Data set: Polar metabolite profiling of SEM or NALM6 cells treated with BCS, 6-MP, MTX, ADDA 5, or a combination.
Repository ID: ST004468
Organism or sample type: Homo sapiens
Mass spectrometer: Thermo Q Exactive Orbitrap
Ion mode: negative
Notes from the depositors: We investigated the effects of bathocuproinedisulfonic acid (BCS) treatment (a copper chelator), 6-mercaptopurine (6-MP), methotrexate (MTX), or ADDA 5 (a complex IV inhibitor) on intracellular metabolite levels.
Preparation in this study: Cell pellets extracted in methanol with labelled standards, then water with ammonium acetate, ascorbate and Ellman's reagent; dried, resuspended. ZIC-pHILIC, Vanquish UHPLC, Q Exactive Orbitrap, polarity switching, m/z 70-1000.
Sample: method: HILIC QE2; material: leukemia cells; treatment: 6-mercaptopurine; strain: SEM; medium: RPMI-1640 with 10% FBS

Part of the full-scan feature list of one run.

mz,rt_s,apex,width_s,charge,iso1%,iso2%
319.048,544,4.0e5,19,-,-,-
540.054,544,1.6e6,9,1,22,6
349.059,544,1.5e6,6,1,9,-
89.024,544,1.4e6,29,-,-,-
449.075,544,5.2e5,7,1,9,-
363.057,544,4.7e5,9,-,-,-
263.041,544,4.3e5,20,-,-,-
347.043,544,4.1e5,7,-,-,-
348.063,544,3.9e5,6,-,-,-
317.033,544,3.9e5,6,1,15,-
199.073,544,3.0e5,12,-,-,-
153.021,544,2.7e5,10,-,-,-
219.176,544,2.4e5,18,-,-,-
390.037,544,2.3e5,10,-,-,-
361.023,544,2.3e5,6,-,-,-
116.037,544,2.2e5,19,-,-,-
565.946,544,2.0e5,15,-,-,-
247.094,544,1.9e5,7,-,-,-
362.042,544,1.8e5,9,-,-,-
360.094,544,1.8e5,13,-,-,-
390.049,545,2.8e5,7,1,32,-
151.053,545,1.4e6,13,-,-,-
127.053,545,1.2e6,7,-,-,-
199.037,545,7.8e5,7,-,-,-
387.038,545,6.9e5,7,1,9,57
193.025,545,5.4e5,6,-,-,-
123.058,545,3.7e5,15,-,-,-
333.047,545,2.3e5,13,-,-,-
341.073,545,2.2e5,6,-,-,-
234.063,545,1.9e5,6,-,-,-
421.063,545,1.9e5,6,-,-,-
447.060,545,1.9e5,9,-,-,-
394.052,545,1.8e5,4,-,-,-
290.088,545,1.8e5,9,-,-,-
619.099,545,1.7e5,7,-,-,-
374.042,547,2.1e6,35,-,-,-
368.056,547,1.8e6,10,1,29,-
175.038,547,1.5e6,4,-,-,-
203.021,547,9.5e5,21,-,-,-
261.062,547,7.7e5,29,-,-,-
339.058,547,6.7e5,13,1,4,-
369.004,547,6.2e5,14,-,-,-
141.021,547,5.5e5,25,-,-,-
429.049,547,3.3e5,7,-,-,-
303.967,547,2.6e5,4,-,-,-
290.052,547,2.1e5,13,-,-,-
353.073,547,2.0e5,3,-,-,-
322.051,547,1.8e5,4,-,-,-
497.097,547,1.7e5,4,-,-,-
192.024,548,1.9e6,16,-,-,-
607.939,548,1.7e6,17,-,-,-
86.000,548,1.2e6,4,-,-,-
230.067,548,6.1e5,10,-,-,-
379.053,548,6.0e5,8,-,-,-
393.079,548,4.3e5,13,-,-,-
449.106,548,4.0e5,4,-,-,-
375.057,548,3.0e5,4,-,-,-
304.068,548,3.0e5,4,-,-,-
241.013,548,2.9e5,4,-,-,-
428.969,548,2.6e5,4,-,-,-
395.084,548,2.5e5,7,-,-,-
309.916,548,2.3e5,7,-,-,-
357.028,548,2.1e5,6,-,-,-
88.988,550,6.7e5,6,-,-,-
361.048,550,5.2e5,26,-,-,-
264.073,550,4.3e5,4,-,-,-
127.053,551,1.5e6,12,-,-,-
300.040,551,1.5e6,10,-,-,-
608.943,551,7.9e5,10,-,-,-
322.022,551,5.7e5,9,-,-,-
365.036,551,5.3e5,4,-,-,-
303.466,551,4.7e5,13,-,-,-
266.061,551,4.1e5,4,-,-,-
409.062,551,3.6e5,4,-,-,-
609.938,551,3.6e5,13,-,-,-
86.001,553,2.3e6,19,-,-,-
170.011,553,1.3e6,9,-,-,-
146.067,553,7.2e5,15,-,-,-
72.993,553,6.9e5,15,-,-,-
266.088,553,4.3e5,6,1,5,-
405.068,553,4.2e5,4,-,-,-
432.100,553,3.8e5,4,-,-,-
275.013,553,3.7e5,4,-,-,-
350.073,553,3.5e5,4,-,-,-
174.998,554,1.8e6,15,-,-,-
406.009,554,1.5e6,29,-,-,-
231.063,554,1.5e6,13,1,3,-
353.993,554,1.5e6,6,1,6,2
229.977,554,1.0e6,22,-,-,-
393.014,554,4.6e5,18,-,-,-
379.089,554,3.9e5,4,-,-,-
374.054,554,3.8e5,23,-,-,-
112.990,556,1.8e6,15,-,-,-
157.015,556,1.4e6,15,-,-,-
73.029,556,1.2e6,16,-,-,-
382.063,556,4.2e5,4,-,-,-
176.021,557,1.8e6,7,-,-,-
143.000,557,1.5e6,22,-,-,-
131.036,557,1.1e6,22,-,-,-
253.003,557,1.0e6,13,-,-,-
392.065,557,5.5e5,7,-,-,-
456.086,557,4.3e5,3,-,-,-
397.110,557,4.1e5,10,-,-,-
375.003,559,1.4e6,19,-,-,-
175.967,559,1.1e6,6,-,-,-
163.026,559,1.0e6,6,-,-,-
283.264,559,7.7e5,303,-,-,-
240.063,559,5.1e5,4,-,-,-
333.068,559,4.2e5,4,-,-,-
260.993,560,1.3e6,6,-,-,-
364.992,560,1.3e6,6,1,34,-
276.988,560,1.2e6,6,-,-,-
426.938,560,8.3e5,6,-,-,-
348.058,560,5.8e5,12,-,-,-
363.038,560,3.7e5,6,-,-,-
408.060,560,2.7e5,6,-,-,-
539.025,560,1.8e5,6,-,-,-
131.048,560,1.6e6,9,-,-,-
353.062,560,1.4e6,16,-,-,-
174.781,560,7.9e5,12,-,-,-
458.040,560,3.3e5,4,-,-,-
234.992,561,8.2e5,12,-,-,-
174.991,561,6.7e5,6,-,-,-
369.057,561,5.4e5,4,-,-,-
457.056,561,3.5e5,4,-,-,-
314.052,561,3.1e5,13,-,-,-
427.056,561,2.9e5,6,-,-,-
170.010,563,9.8e5,6,-,-,-
432.061,563,8.7e5,10,1,12,-
423.079,563,7.1e5,4,-,-,-
549.058,563,5.2e5,19,-,-,-
535.075,563,2.8e5,19,-,-,-
139.005,564,7.0e5,9,-,-,-
231.051,564,5.7e5,13,-,-,-
389.014,564,4.9e5,23,-,-,-
504.079,564,3.0e5,4,-,-,-
330.047,564,2.5e5,4,-,-,-
570.999,566,9.2e5,6,1,23,-
260.993,566,4.9e5,6,-,-,-
276.988,566,4.7e5,6,-,-,-
409.099,566,1.4e6,35,-,-,-
272.089,566,1.0e6,56,-,-,-
242.067,566,7.3e5,9,-,-,-
391.089,566,4.8e5,21,-,-,-
293.051,566,4.6e5,28,-,-,-
155.000,566,4.4e5,10,-,-,-
496.095,566,3.4e5,16,-,-,-
503.079,566,3.3e5,9,-,-,-
511.066,566,3.3e5,4,-,-,-
534.958,566,3.2e5,7,1,14,-
317.052,566,3.0e5,4,-,-,-
322.079,566,2.9e5,4,-,-,-
382.063,566,2.7e5,7,-,-,-
490.085,567,1.7e5,13,1,21,-
255.062,567,1.5e6,10,1,25,-
337.089,567,1.3e6,13,-,-,-
135.058,567,1.2e6,15,-,-,-
345.058,567,1.1e6,17,-,-,-
339.057,567,7.5e5,15,-,-,-
130.016,567,5.8e5,28,-,-,-
349.042,567,4.1e5,27,-,-,-
235.046,567,3.5e5,4,-,-,-
325.067,567,2.6e5,4,-,-,-
309.046,567,2.6e5,4,-,-,-
421.060,567,2.5e5,4,-,-,-
335.964,567,2.5e5,4,-,-,-
337.991,567,2.4e5,4,-,-,-
291.007,567,2.4e5,4,-,-,-
219.052,569,9.1e5,13,-,-,-
386.066,569,8.1e5,13,-,-,-
291.072,569,7.7e5,8,-,-,-
254.991,569,6.7e5,6,-,-,-
201.041,569,6.4e5,7,-,-,-
489.070,569,4.9e5,9,-,-,-
161.047,569,4.6e5,7,-,-,-
188.057,569,4.5e5,7,-,-,-
259.046,569,3.6e5,16,-,-,-
472.056,569,3.5e5,32,-,-,-
383.977,569,3.1e5,15,-,-,-
229.036,569,2.6e5,4,-,-,-
310.078,569,2.4e5,7,-,-,-
258.062,569,2.4e5,4,-,-,-
359.026,569,2.3e5,3,-,-,-
313.998,569,2.0e5,4,-,-,-
256.237,569,1.9e5,4,-,-,-
461.074,570,5.1e5,9,1,30,-
393.049,570,1.8e6,16,1,20,9
247.046,570,1.6e6,20,-,-,-
321.047,570,1.5e6,30,-,-,-
292.067,570,1.4e6,13,1,7,-
382.984,570,6.1e5,16,-,-,-
169.015,570,5.8e5,20,-,-,-
201.022,570,4.5e5,15,-,-,-
175.006,570,4.3e5,6,-,-,-
274.057,570,4.3e5,8,-,-,-
229.047,570,4.3e5,9,-,-,-
389.084,570,3.6e5,9,-,-,-
222.044,570,3.4e5,4,-,-,-
102.020,570,2.9e5,32,-,-,-
211.002,570,2.8e5,7,-,-,-
